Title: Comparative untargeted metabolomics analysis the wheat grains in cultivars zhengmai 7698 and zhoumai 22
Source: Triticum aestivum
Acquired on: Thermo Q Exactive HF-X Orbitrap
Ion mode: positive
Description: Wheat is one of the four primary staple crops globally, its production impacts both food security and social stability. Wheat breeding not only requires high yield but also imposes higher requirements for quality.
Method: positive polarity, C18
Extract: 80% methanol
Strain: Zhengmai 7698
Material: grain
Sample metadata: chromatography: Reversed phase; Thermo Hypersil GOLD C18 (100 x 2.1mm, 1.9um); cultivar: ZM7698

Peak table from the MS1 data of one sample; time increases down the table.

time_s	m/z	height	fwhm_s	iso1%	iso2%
220	149.9611	2.5e7	4	-	-
221	132.9584	1.9e7	8	-	-
231	149.9611	2.6e7	4	-	-
231	234.0273	3.3e6	51	-	-
231	192.0082	6.2e6	178	-	-
233	149.9611	2.5e7	6	-	-
237	136.0618	2.4e7	20	-	-
239	158.9741	8.2e6	140	5	-
239	132.9584	2.0e7	5	-	-
239	118.0865	1.9e7	6	-	-
239	118.9429	9.7e6	137	-	-
239	152.9693	6.0e6	184	-	-
239	130.9792	5.2e6	144	-	-
240	252.1093	2.5e7	19	11	-
241	136.9533	9.2e6	139	-	-
241	177.9563	5.1e6	142	-	-
241	175.9769	5.4e6	125	-	-
242	135.9455	4.2e6	122	-	-
243	152.0568	1.4e7	12	-	-
243	176.9847	7.3e6	139	-	-
244	284.0992	6.1e6	16	-	-
247	227.9386	5.4e6	137	-	-
248	118.0865	1.8e7	20	-	-
248	123.0443	1.1e7	52	-	-
250	167.9717	9.7e6	140	-	-
250	149.9611	2.6e7	9	-	-
250	132.9584	2.0e7	9	-	-
259	149.9611	2.6e7	6	-	-
261	144.9976	5.0e6	180	-	-
264	116.9862	5.7e6	107	-	-
265	149.9611	2.4e7	7	-	-
266	143.0340	3.8e6	11	-	-
268	102.9707	4.0e6	191	-	-
269	132.9583	2.2e7	7	-	-
269	116.9862	8.1e6	5	-	-
269	150.9689	1.8e7	110	-	-
270	159.0133	6.8e6	188	-	-
270	191.0004	4.2e6	191	-	-
271	199.0603	1.9e7	210	-	-
274	241.9542	4.0e6	148	-	-
274	181.9874	1.4e7	186	3	-
274	161.9814	3.9e6	191	-	-
277	290.0861	1.2e7	6	12	-
277	268.1043	5.6e6	6	10	-
277	132.9584	2.4e7	13	-	-
277	143.0340	3.9e6	43	-	-
279	203.1506	1.7e7	7	9	-
279	104.9637	5.4e6	197	-	-
280	168.0632	1.2e7	7	6	-
280	243.0502	4.9e6	6	13	-
280	128.0708	4.4e6	10	-	-
280	144.0656	4.1e6	12	-	-
280	168.0081	3.5e6	30	-	-
281	619.1848	2.3e7	4	28	7
281	191.1181	7.3e6	238	12	-
281	614.2295	5.8e6	4	26	-
281	318.0786	5.2e6	4	24	-
281	173.0290	8.6e6	37	-	-
282	196.0031	2.1e7	36	4	-
282	134.9966	1.0e7	14	-	-
282	166.9851	9.2e6	40	-	-
282	196.1310	6.0e6	11	9	-
282	127.0731	3.8e6	11	-	-
282	173.0785	3.7e6	7	-	-
283	123.0806	5.9e6	9	10	-
283	168.9805	3.9e6	42	-	-
283	194.1178	1.6e7	10	12	-
283	190.0500	1.3e7	5	11	-
283	162.0551	3.7e6	5	-	-
284	132.9584	1.9e7	24	-	-
284	811.2474	5.6e6	8	35	-
284	325.0886	3.4e6	6	27	-
284	273.0946	3.6e6	18	-	-
284	228.0843	3.4e6	5	-	-
285	140.0468	1.7e7	6	7	-
285	153.0407	1.3e7	5	7	-
285	289.0894	1.1e7	5	-	-
285	356.0188	7.7e6	5	18	-
285	153.0547	6.8e6	208	-	-
285	179.0704	6.4e6	5	11	-
286	177.0548	1.6e7	5	12	-
286	231.0653	1.3e7	5	14	-
286	249.0758	1.3e7	5	17	-
286	654.1721	1.2e7	4	61	-
286	189.0547	1.2e7	5	11	-
286	165.0547	1.0e7	5	10	-
286	141.0546	8.5e6	6	12	-
286	711.1663	7.5e6	5	33	-
286	147.0440	7.3e6	5	-	-
286	192.0418	7.3e6	4	-	-
286	959.2891	6.3e6	4	81	-
286	109.0287	6.3e6	5	-	-
286	325.1128	6.1e6	5	13	-
286	653.6693	5.7e6	4	-	-
286	638.1977	4.8e6	4	61	-
286	161.0598	4.7e6	5	-	-
286	303.1074	4.2e6	5	-	-
286	541.0849	3.9e6	7	32	-
286	175.0391	3.3e6	4	-	-
286	275.1101	6.2e6	7	13	-
286	429.1369	5.0e6	7	24	-
286	108.0811	3.5e6	12	-	-
287	482.1868	6.9e6	7	24	-
287	421.2808	3.3e6	4	-	-
288	348.0889	1.3e7	5	27	-
288	139.0390	1.1e7	5	6	-
288	111.0443	7.8e6	7	-	-
288	287.1101	5.8e6	7	14	-
288	695.1818	5.6e6	6	35	16
288	661.1915	4.7e6	4	58	-
288	383.1447	3.6e6	4	-	-
288	237.0759	3.4e6	5	-	-
288	170.0574	3.4e6	5	-	-
289	437.1629	2.6e7	8	19	4
289	342.1911	1.4e7	4	18	-
289	297.0970	6.6e6	5	15	-
289	293.1860	6.1e6	4	14	-
289	710.1347	3.9e6	5	-	-
289	711.1401	3.4e6	4	33	23
289	503.1167	3.3e6	6	-	-
289	517.1532	8.5e6	10	24	-
289	178.1228	8.0e6	9	-	-
289	282.1198	6.1e6	6	-	-
289	449.1629	4.7e6	5	-	-
291	219.1276	1.7e7	5	8	4
291	463.1788	1.5e7	5	21	-
291	198.0765	4.0e6	5	-	-
291	592.2352	3.9e6	6	30	-
292	340.1005	3.9e6	5	-	-
293	125.0391	4.2e6	45	-	-
293	205.9880	3.4e6	48	-	-
293	301.1260	2.5e7	5	13	-
293	136.9896	1.0e7	39	-	-
293	215.1393	4.6e6	9	-	-
294	319.1002	1.9e7	5	12	-
294	327.0502	5.2e6	5	-	-
294	347.0952	3.7e6	7	-	-
294	435.2969	1.8e7	5	26	4
294	284.0856	4.9e6	7	-	-
294	448.1453	3.7e6	5	-	-
295	118.9792	2.1e7	46	-	-
295	140.0682	1.9e7	21	-	-
295	122.0967	1.1e7	9	9	-
295	120.9794	4.8e6	35	-	-
295	177.1025	4.4e6	5	-	-
295	160.0759	3.9e6	7	-	-
295	163.9875	3.4e6	39	-	-
295	182.0237	3.3e6	38	-	-
296	118.0865	2.1e7	43	-	-
297	271.1154	5.0e6	13	-	-
297	513.1617	8.9e6	6	18	-
297	245.0999	8.1e6	6	10	-
297	391.1213	4.3e6	7	-	-
297	511.1460	4.3e6	10	22	-
298	355.1000	1.7e7	5	16	-
298	351.1085	9.2e6	5	12	-
298	322.2127	8.1e6	4	18	-
298	247.1289	3.6e6	7	-	-
298	166.0767	3.6e6	6	-	-
299	213.1099	5.1e6	6	-	-
299	199.1556	2.2e7	5	10	-
299	315.1052	1.3e7	7	-	-
299	192.0632	5.0e6	5	-	-
299	333.1160	3.9e6	13	-	-
300	188.0684	1.6e7	5	10	-
300	103.0546	1.5e7	5	14	-
300	131.0493	1.1e7	5	11	-
300	149.0599	1.0e7	6	9	-
300	135.0805	9.7e6	6	11	-
300	180.0632	9.0e6	6	-	-
300	515.1377	8.9e6	5	22	-
300	793.2350	7.5e6	8	33	-
300	109.0652	7.2e6	6	-	-
300	118.0654	4.8e6	6	-	-
300	210.0504	4.2e6	5	-	-
300	413.1420	4.2e6	5	-	-
300	353.0845	3.8e6	5	-	-
300	119.0732	3.5e6	5	-	-
300	107.0495	5.2e6	9	-	-
300	545.1481	4.4e6	8	25	-
301	359.1463	1.1e7	5	18	-
301	328.2232	8.4e6	6	16	-
301	284.1494	7.5e6	5	18	-
301	150.1279	4.9e6	7	-	-
301	367.1126	4.6e6	5	-	-
301	225.0761	3.5e6	6	-	-
302	217.1049	1.3e7	8	9	-
302	287.1103	4.4e6	7	-	-
302	515.1738	3.3e6	7	-	-
302	384.1151	7.5e6	5	-	-
302	221.0924	4.5e6	6	-	-
303	382.1711	4.5e6	5	-	-
303	324.0786	4.4e6	7	30	-
303	451.1790	4.4e6	16	21	-
303	330.1161	1.8e7	5	13	-
303	496.1418	1.3e7	5	26	-
303	308.1341	1.2e7	5	13	-
303	184.0971	5.8e6	5	-	-
303	626.2295	5.7e6	6	26	-
303	162.0551	4.3e6	9	-	-
303	264.0821	4.2e6	5	-	-
303	128.0708	4.2e6	6	-	-
303	427.1211	4.1e6	6	19	-
303	132.0445	3.7e6	5	-	-
304	273.1211	1.6e7	7	13	-
304	202.1076	1.0e7	5	9	-
304	290.0913	8.8e6	5	13	-
304	555.3177	6.6e6	5	33	-
304	547.2895	4.4e6	4	26	-
305	303.1052	1.6e7	8	12	-
305	252.0729	1.3e7	7	10	-
305	251.1392	1.1e7	5	16	-
305	151.0053	1.1e7	51	-	-
305	368.1202	9.8e6	5	-	-
305	185.0421	6.9e6	8	-	-
305	693.2216	5.5e6	5	33	-
306	405.1369	2.1e7	6	18	-
306	383.0949	1.7e7	5	14	-
306	130.0976	1.2e7	6	-	-
306	391.1044	1.1e7	5	33	-
306	235.0579	6.8e6	5	-	-
306	675.2111	6.1e6	7	31	-
306	355.1137	4.8e6	5	-	-
306	377.0957	4.3e6	5	-	-
306	230.0426	4.0e6	5	-	-
307	147.0441	1.0e7	8	12	-
307	235.1443	9.1e6	6	16	-
307	270.1651	7.2e6	5	37	-
307	136.1121	5.0e6	11	-	-
307	154.0500	4.7e6	5	-	-
307	213.0762	3.8e6	7	-	-
307	349.2599	3.6e6	5	-	-
308	383.2289	1.2e7	5	21	-
308	365.0878	8.2e6	4	12	-
308	393.2860	5.8e6	5	-	-
308	273.1347	4.0e6	5	-	-
308	191.0705	3.7e6	6	-	-
308	375.2392	3.6e6	5	-	-
308	561.3050	1.3e7	5	32	-
308	569.3337	1.3e7	5	39	-
308	667.0345	6.9e6	5	123	-
308	645.2003	6.7e6	7	27	-
308	403.1215	5.6e6	5	-	-
308	335.1238	5.0e6	9	19	-
309	185.0811	2.6e7	5	9	-
309	667.2855	8.7e6	4	51	-
309	526.2134	6.9e6	4	23	-
309	153.0548	4.4e6	3	-	-
309	243.0863	4.3e6	10	-	-
309	353.1343	4.0e6	9	-	-
309	335.0773	3.9e6	5	-	-
309	889.0441	3.8e6	6	123	-
309	547.1429	3.7e6	5	32	-
309	164.0343	2.1e7	5	9	-
309	261.1311	2.0e7	5	12	-
309	387.1915	1.8e7	5	22	-
309	265.0685	1.1e7	5	12	-
309	512.1378	9.0e6	5	20	-
309	265.1549	8.9e6	5	15	-
310	231.1277	1.2e7	5	9	-
310	476.1339	1.0e7	5	21	-
310	339.1073	7.1e6	6	22	-
310	528.1673	6.8e6	6	23	-
310	638.7748	5.2e6	6	52	-
310	825.2427	4.7e6	5	38	-
310	499.1425	4.7e6	6	18	-
311	229.1549	2.3e7	8	12	-
311	298.0971	1.7e7	4	11	-
311	541.1531	9.8e6	5	-	-
311	227.0528	5.4e6	4	-	-
311	638.5240	3.8e6	6	107	-
311	158.0966	2.1e7	5	12	-
311	375.1161	7.9e6	8	19	-
311	136.0618	7.0e6	5	-	-
311	425.1056	6.2e6	4	-	-
311	324.1056	5.5e6	4	-	-
311	189.1235	3.5e6	4	-	-
312	474.1179	1.0e7	5	-	-
312	157.0836	9.3e6	5	-	-
312	411.0898	8.1e6	4	18	-
312	121.0286	4.7e6	5	-	-
312	433.1323	4.4e6	5	-	-
312	257.0899	6.0e6	5	-	-
312	336.1077	5.5e6	5	20	-
312	475.1204	5.3e6	5	-	-
312	873.1445	5.2e6	6	-	-
312	491.1371	4.7e6	6	-	-
312	727.2084	3.6e6	6	-	-
313	119.0686	2.3e7	2	-	-
313	872.8938	6.3e6	3	66	-
313	713.2764	4.4e6	5	40	-
313	327.0714	4.1e6	5	-	-
313	542.1515	3.8e6	7	-	-
313	245.1432	3.5e6	4	-	-
313	419.1186	3.5e6	5	-	-
313	221.1287	1.5e7	398	13	-
313	628.1870	7.4e6	4	33	-
313	710.2403	6.5e6	3	39	-
313	467.1891	5.9e6	4	24	-
313	289.0497	5.1e6	5	-	-
313	221.5346	4.3e6	5	-	-
313	137.0598	3.9e6	19	-	-
313	394.1646	3.7e6	3	-	-
313	503.0710	3.6e6	4	-	-
314	623.2084	2.3e7	4	29	-
314	409.1862	1.8e7	5	26	-
314	189.0685	1.6e7	3	-	-
314	206.0947	1.3e7	4	-	-
314	117.0701	1.0e7	4	-	-
314	213.1710	9.5e6	5	-	-
314	411.1262	7.9e6	4	-	-
314	1163.0345	6.1e6	8	-	-
314	235.1081	5.3e6	6	-	-
314	1162.8687	5.3e6	13	-	-
314	558.1430	4.5e6	5	-	-
314	709.8113	4.4e6	4	-	-
314	221.0927	4.3e6	5	-	-
314	1163.2003	4.1e6	8	-	-
314	305.0219	3.8e6	6	-	-
314	140.0495	3.5e6	4	-	-
314	573.2523	3.3e6	5	-	-
314	116.0498	3.3e6	4	-	-
315	174.0916	2.0e7	5	12	-
315	425.1784	1.3e7	5	20	-
315	697.2816	1.2e7	4	42	-
315	241.1049	1.0e7	13	-	-
315	581.1502	9.0e6	4	23	-
315	249.0612	8.5e6	6	-	-
315	381.1158	5.6e6	5	-	-
315	653.2191	5.0e6	4	-	-
315	1395.0407	4.8e6	5	-	-
315	551.2239	4.2e6	3	-	-
315	157.0763	4.2e6	4	-	-
315	218.0812	4.2e6	4	-	-
315	256.1909	4.1e6	4	-	-
315	527.1379	4.1e6	6	-	-
315	698.9172	3.5e6	5	-	-
315	194.0786	3.4e6	5	-	-
315	710.0630	3.3e6	4	-	-
315	802.3284	9.6e6	4	51	-
315	529.2398	5.5e6	3	-	-
315	471.1109	5.5e6	6	-	-
315	321.1924	5.3e6	4	-	-
315	453.2709	5.0e6	4	-	-
315	509.1846	4.1e6	5	-	-
315	1395.2415	4.1e6	6	-	-
315	543.1691	4.0e6	5	-	-
316	369.1160	2.4e7	5	20	-
316	185.0812	2.3e7	6	-	-
316	419.1525	1.5e7	5	18	-
316	475.2529	1.1e7	4	27	-
316	481.1320	7.0e6	5	-	-
316	188.0925	6.3e6	4	-	-
316	1395.4409	4.9e6	4	-	-
316	204.0871	3.5e6	4	-	-
316	455.1526	3.3e6	6	-	-
316	226.0689	9.0e6	5	-	-
316	695.5566	5.1e6	5	68	-
316	337.1420	4.8e6	4	-	-
316	695.3054	4.4e6	3	34	-
316	473.1423	4.2e6	5	-	-
317	371.1967	2.4e7	6	23	-
317	454.2338	1.1e7	4	25	-
317	331.1001	1.0e7	5	-	-
317	342.2389	9.9e6	6	18	-
317	513.1584	8.7e6	5	25	-
317	168.1245	5.7e6	5	-	-
317	361.1108	5.6e6	5	-	-
317	579.1684	5.3e6	5	28	-
317	439.1580	4.3e6	5	-	-
317	158.0815	4.2e6	5	-	-
317	555.2050	4.0e6	4	-	-
317	302.5853	4.0e6	5	-	-
318	349.1836	9.9e6	5	15	-
318	295.1153	7.7e6	5	-	-
318	1162.5355	5.4e6	9	-	-
318	427.1945	4.8e6	15	-	-
318	1162.3687	4.5e6	10	131	-
318	549.1584	4.1e6	5	-	-
318	402.1399	4.1e6	5	-	-
318	484.2444	3.5e6	5	-	-
318	516.1985	3.5e6	5	-	-
318	343.1729	3.4e6	7	-	-
318	169.0501	8.3e6	6	-	-
318	483.1483	4.5e6	5	-	-
318	246.0740	3.8e6	8	-	-
318	153.0521	3.5e6	6	-	-
319	116.9862	2.5e7	4	-	-
319	141.0312	8.2e6	26	-	-
319	206.0427	7.7e6	5	-	-
319	223.0943	5.9e6	26	-	-
319	194.0817	5.6e6	4	-	-
319	547.1450	1.7e7	6	28	-
319	293.0999	9.8e6	5	14	-
319	193.0867	5.1e6	5	-	-
319	323.1104	4.3e6	5	-	-
320	479.1739	1.5e7	6	21	-
321	595.1662	8.6e6	6	33	-
321	225.1100	8.5e6	20	-	-
321	393.2099	8.0e6	5	22	-
